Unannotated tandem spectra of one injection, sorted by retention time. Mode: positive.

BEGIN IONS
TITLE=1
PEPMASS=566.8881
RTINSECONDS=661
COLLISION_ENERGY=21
109.1151 33
144.0955 30
156.8619 36
158.9640 100
223.9706 36
281.2959 40
282.2798 77
282.2984 63
283.2821 78
299.3058 73
300.3094 57
309.3262 40
310.3104 66
310.3303 75
311.3140 74
327.3365 93
328.3409 71
430.9143 66
END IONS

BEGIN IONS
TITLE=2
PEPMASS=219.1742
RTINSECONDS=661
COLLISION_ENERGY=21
219.0482 3
219.1384 14
219.1742 100
219.2116 3
END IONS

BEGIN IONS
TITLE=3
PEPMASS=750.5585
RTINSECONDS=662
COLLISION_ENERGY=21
88.1120 100
750.5583 55
END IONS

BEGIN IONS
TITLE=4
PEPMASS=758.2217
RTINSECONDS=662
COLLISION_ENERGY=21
91.0576 3
92.1097 2
149.0448 9
184.0737 14
221.0842 8
225.0426 5
239.0952 6
281.0508 11
285.0099 3
299.0618 31
341.0179 8
355.0695 16
359.0287 18
391.0559 2
415.0363 14
429.0877 14
475.0033 4
503.1097 13
758.2219 100
END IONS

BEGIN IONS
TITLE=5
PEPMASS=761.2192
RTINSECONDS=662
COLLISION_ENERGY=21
104.0097 3
181.1629 3
184.0732 100
185.0770 3
202.0898 6
221.0854 4
248.7248 3
264.8005 3
352.8979 5
516.8628 3
751.7978 4
761.2207 43
END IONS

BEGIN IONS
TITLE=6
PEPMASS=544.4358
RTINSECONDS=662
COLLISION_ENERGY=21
80.0230 50
88.1122 50
98.9269 50
122.9538 53
158.9638 100
310.1694 55
449.6783 53
462.3574 60
512.0714 58
513.9974 52
END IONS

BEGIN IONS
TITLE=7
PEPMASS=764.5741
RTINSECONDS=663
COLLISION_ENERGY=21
102.1276 100
764.5740 38
END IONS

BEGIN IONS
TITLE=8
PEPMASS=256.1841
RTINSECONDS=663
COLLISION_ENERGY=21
88.0756 1
125.1072 1
194.0092 5
256.1841 100
END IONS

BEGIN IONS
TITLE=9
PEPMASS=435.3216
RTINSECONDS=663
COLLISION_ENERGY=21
50.9402 27
53.9380 29
79.0901 29
84.9299 26
160.1936 27
210.1980 28
346.8661 37
435.3248 100
END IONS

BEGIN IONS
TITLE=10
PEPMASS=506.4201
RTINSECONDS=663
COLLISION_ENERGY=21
88.1123 74
116.1070 100
189.1354 72
229.8575 81
255.2037 81
263.7147 87
357.9582 80
379.4572 97
END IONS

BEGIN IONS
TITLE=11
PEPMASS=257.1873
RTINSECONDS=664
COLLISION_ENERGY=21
51.0143 1
57.9850 1
64.8930 1
101.1084 1
195.0126 3
196.0048 2
257.1876 100
END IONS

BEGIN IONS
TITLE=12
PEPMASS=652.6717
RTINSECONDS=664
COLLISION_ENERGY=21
88.1120 100
93.8625 8
226.1340 7
432.7342 11
652.6705 39
END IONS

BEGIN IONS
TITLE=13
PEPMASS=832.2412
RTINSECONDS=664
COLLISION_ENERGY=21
149.0454 5
184.0734 6
201.2480 5
221.0847 11
225.0433 9
239.0955 8
281.0518 6
299.0616 16
328.0017 6
355.0701 47
359.0277 7
415.0372 9
416.2891 6
429.0866 7
490.6607 6
832.2373 100
END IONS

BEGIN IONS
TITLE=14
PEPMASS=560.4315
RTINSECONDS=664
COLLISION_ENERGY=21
76.8888 39
83.9260 35
95.0601 34
158.9641 100
170.1537 42
179.0798 32
258.1539 35
286.8796 37
450.3139 35
551.7878 37
END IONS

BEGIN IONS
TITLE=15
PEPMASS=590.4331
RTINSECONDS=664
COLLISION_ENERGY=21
102.1277 100
243.1829 16
413.4207 15
424.9128 14
512.1776 15
518.6564 17
END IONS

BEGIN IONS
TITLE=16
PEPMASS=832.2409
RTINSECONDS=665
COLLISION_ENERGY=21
102.0822 26
149.0450 28
149.8231 29
172.1701 58
188.8390 24
194.9614 31
202.8947 25
281.0503 30
299.0621 30
300.0609 30
342.9066 29
355.0703 68
356.0712 54
357.0681 51
529.7627 31
631.1573 35
747.4893 100
END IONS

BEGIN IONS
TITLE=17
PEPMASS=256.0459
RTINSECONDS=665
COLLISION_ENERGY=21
88.0757 11
194.0093 66
256.0460 100
END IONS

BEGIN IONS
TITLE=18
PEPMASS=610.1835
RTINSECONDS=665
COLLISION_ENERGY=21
68.0700 9
116.9994 9
138.1471 8
138.8221 8
144.0867 10
171.0339 8
178.0045 8
228.8170 10
239.0950 15
325.1734 9
355.0696 74
371.1012 9
412.8684 11
436.2509 9
537.5350 23
610.1823 100
END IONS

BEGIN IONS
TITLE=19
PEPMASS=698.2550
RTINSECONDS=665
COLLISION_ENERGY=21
96.0722 17
98.9245 16
108.8652 17
149.0450 26
179.8862 21
221.0844 39
225.0427 27
239.0951 37
295.1030 36
299.0624 24
369.1220 36
642.9585 16
698.2561 100
END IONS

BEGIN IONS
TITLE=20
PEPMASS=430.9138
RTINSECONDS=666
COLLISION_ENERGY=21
53.0045 2
60.0809 7
64.9774 8
98.9842 5
104.8499 3
158.9640 100
208.0429 3
381.9970 4
389.0067 3
430.9155 15
END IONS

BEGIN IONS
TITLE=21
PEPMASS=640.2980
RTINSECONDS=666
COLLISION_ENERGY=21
100.0132 11
102.0142 12
102.1276 100
103.1309 24
169.1374 13
188.8233 12
282.8901 11
302.1789 11
386.4150 13
399.0883 12
405.3204 13
562.7261 11
END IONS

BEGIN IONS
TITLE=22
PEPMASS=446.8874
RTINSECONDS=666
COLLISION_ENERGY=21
55.9749 34
59.9394 31
93.0366 32
149.0235 89
174.9380 100
296.7333 35
340.2340 33
END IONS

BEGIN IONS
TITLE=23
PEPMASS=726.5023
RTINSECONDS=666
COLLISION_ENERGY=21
87.0473 13
102.1276 100
191.8864 14
288.0974 15
371.1902 12
639.5457 13
726.5061 35
END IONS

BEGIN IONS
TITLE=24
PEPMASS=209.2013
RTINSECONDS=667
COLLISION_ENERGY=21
149.0233 5
167.0340 1
209.2011 100
END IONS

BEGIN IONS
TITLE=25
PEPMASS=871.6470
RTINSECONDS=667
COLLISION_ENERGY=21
114.4421 12
154.6104 10
177.2700 12
180.5812 13
186.1589 13
209.2012 100
END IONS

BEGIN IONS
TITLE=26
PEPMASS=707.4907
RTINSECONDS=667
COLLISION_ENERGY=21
184.0732 31
203.0852 90
203.8002 18
214.1599 18
574.6376 20
707.4907 100
END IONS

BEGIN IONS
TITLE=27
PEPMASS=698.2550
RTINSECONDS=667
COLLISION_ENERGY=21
99.0795 20
102.1279 23
123.0152 20
203.0851 100
221.0845 25
239.0951 25
685.6345 27
END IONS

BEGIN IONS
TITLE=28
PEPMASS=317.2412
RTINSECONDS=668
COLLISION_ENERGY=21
72.9066 11
102.1277 100
117.0106 12
298.0164 10
END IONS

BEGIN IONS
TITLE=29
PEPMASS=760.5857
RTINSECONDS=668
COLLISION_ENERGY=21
80.9478 5
102.1276 4
149.0451 6
150.0439 5
157.9563 4
158.9644 6
184.0732 100
281.0515 11
282.0504 5
283.0494 5
299.0620 18
300.0622 7
301.0589 10
343.0173 4
352.8969 4
355.0699 6
359.0296 6
360.0289 7
361.0265 5
377.1507 4
415.0367 7
417.0329 7
431.0869 6
506.1035 5
520.0601 5
540.3434 5
577.0491 4
760.5839 98
END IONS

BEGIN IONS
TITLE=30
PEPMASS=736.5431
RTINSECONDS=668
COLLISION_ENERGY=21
104.9132 3
112.0203 3
202.7598 3
236.0416 3
347.0500 3
470.5668 3
495.2649 3
551.3274 9
607.3892 13
663.4539 18
736.5428 100
END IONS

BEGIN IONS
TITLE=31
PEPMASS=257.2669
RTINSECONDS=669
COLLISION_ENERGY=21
90.9528 1
112.0852 1
124.0610 1
195.0121 2
196.0047 1
257.2669 100
END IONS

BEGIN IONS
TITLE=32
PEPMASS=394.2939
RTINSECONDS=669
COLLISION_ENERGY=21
57.0698 59
93.0081 49
150.0267 96
151.0280 76
209.1172 100
394.2993 79
END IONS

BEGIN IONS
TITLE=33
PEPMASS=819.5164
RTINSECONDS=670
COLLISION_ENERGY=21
156.1751 36
161.1874 34
212.2577 43
429.2397 41
547.4702 100
548.4743 77
576.5057 42
END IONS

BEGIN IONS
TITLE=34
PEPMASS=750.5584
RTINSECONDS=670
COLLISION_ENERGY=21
88.1120 100
750.5583 59
END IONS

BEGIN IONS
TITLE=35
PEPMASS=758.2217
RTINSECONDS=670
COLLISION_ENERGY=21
81.9684 2
102.1279 2
149.0452 10
156.2013 2
167.0550 3
184.0734 10
221.0845 7
225.0428 4
239.0943 5
247.1356 2
281.0504 11
299.0622 26
341.0185 5
355.0692 12
359.0291 9
413.4856 2
415.0373 13
429.0908 11
503.1083 10
548.8593 2
578.6707 2
684.6910 2
758.2219 100
END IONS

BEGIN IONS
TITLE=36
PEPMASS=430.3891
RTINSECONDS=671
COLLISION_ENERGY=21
60.0808 8
64.9772 7
98.9842 6
103.0673 5
158.9641 100
208.9536 5
212.8079 4
360.0285 6
430.3889 11
END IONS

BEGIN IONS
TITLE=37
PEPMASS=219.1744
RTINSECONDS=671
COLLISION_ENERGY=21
79.9893 2
144.8777 2
154.8047 2
196.7682 2
219.1742 100
END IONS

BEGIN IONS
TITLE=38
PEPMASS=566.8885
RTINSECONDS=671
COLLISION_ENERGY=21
59.9659 22
158.9642 100
281.2953 43
282.2786 64
283.2827 63
299.3056 49
300.3093 74
309.3263 31
310.3100 65
310.3304 46
311.3131 58
327.3367 49
328.3403 51
430.9133 42
END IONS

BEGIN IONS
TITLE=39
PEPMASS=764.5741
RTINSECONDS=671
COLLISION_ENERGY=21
102.1277 100
764.5744 38
END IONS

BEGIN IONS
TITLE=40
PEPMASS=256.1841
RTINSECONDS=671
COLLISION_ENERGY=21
88.0757 1
194.0093 5
256.1841 100
END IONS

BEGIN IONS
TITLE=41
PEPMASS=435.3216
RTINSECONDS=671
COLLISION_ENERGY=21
64.9772 24
127.1606 27
210.8569 27
305.3066 24
330.8548 25
403.0135 24
435.3245 100
END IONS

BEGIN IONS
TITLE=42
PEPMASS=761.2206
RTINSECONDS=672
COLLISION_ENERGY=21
80.9479 4
177.0463 5
184.0733 100
185.0778 6
257.0531 4
259.7427 4
299.0628 4
349.0590 5
437.6780 4
707.6907 5
761.2205 54
END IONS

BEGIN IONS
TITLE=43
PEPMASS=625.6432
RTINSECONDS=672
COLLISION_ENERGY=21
65.9321 23
88.1121 100
96.9331 29
99.9776 24
101.0808 26
158.9639 23
204.9788 21
239.0936 34
311.0622 21
356.2993 23
369.8034 21
401.9849 23
513.2550 79
569.3155 53
625.6364 77
END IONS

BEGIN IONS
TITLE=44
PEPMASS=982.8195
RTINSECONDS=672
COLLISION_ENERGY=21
184.0733 100
265.7477 8
408.1307 5
519.8030 5
539.8040 6
557.8386 6
564.4207 5
982.8190 86
END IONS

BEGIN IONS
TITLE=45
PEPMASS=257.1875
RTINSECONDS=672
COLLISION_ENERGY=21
55.0369 1
78.9517 1
108.0736 1
140.8234 1
195.0121 2
196.0046 2
257.1875 100
END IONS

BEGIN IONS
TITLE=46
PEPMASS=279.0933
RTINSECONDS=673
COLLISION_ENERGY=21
57.0699 4
71.0855 8
149.0232 100
167.0339 37
279.0932 19
END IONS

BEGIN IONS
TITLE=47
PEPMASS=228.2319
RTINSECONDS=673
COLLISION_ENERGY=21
77.9182 3
168.1747 13
228.2321 100
END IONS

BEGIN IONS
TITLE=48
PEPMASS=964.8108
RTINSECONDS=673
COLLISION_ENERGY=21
102.1277 100
964.8114 33
END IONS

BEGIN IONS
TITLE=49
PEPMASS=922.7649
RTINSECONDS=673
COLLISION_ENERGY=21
145.1680 1
191.0149 1
197.0804 2
208.8217 1
332.7001 1
358.3343 1
433.7430 1
621.6293 1
922.7644 100
END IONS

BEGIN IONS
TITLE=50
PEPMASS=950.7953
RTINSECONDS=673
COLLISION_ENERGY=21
102.1277 5
175.7990 4
184.0732 6
220.8569 4
350.6724 5
518.8439 4
605.5817 5
666.1171 4
670.3397 4
782.5126 4
950.7961 100
END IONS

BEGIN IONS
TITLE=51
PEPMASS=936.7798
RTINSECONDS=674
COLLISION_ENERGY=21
112.0918 3
133.0281 3
145.9167 4
225.1491 3
297.0159 3
299.3650 3
323.1923 3
609.3640 3
612.4932 3
936.7795 100
END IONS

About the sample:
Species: Homo sapiens; human cytomegalovirus
Instrument: Thermo Orbitrap Exploris 240
Study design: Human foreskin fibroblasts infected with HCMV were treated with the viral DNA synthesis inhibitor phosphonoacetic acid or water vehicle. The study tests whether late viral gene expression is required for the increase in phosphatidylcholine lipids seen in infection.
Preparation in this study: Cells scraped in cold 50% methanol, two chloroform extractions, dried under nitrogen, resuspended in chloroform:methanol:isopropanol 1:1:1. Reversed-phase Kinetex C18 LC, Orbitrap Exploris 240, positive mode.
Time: 72 hours post infection
Material: cultured primary fibroblast cells
Method: positive mode, reversed phase C18
Treatment: HCMV infection with vehicle (water)
Strain: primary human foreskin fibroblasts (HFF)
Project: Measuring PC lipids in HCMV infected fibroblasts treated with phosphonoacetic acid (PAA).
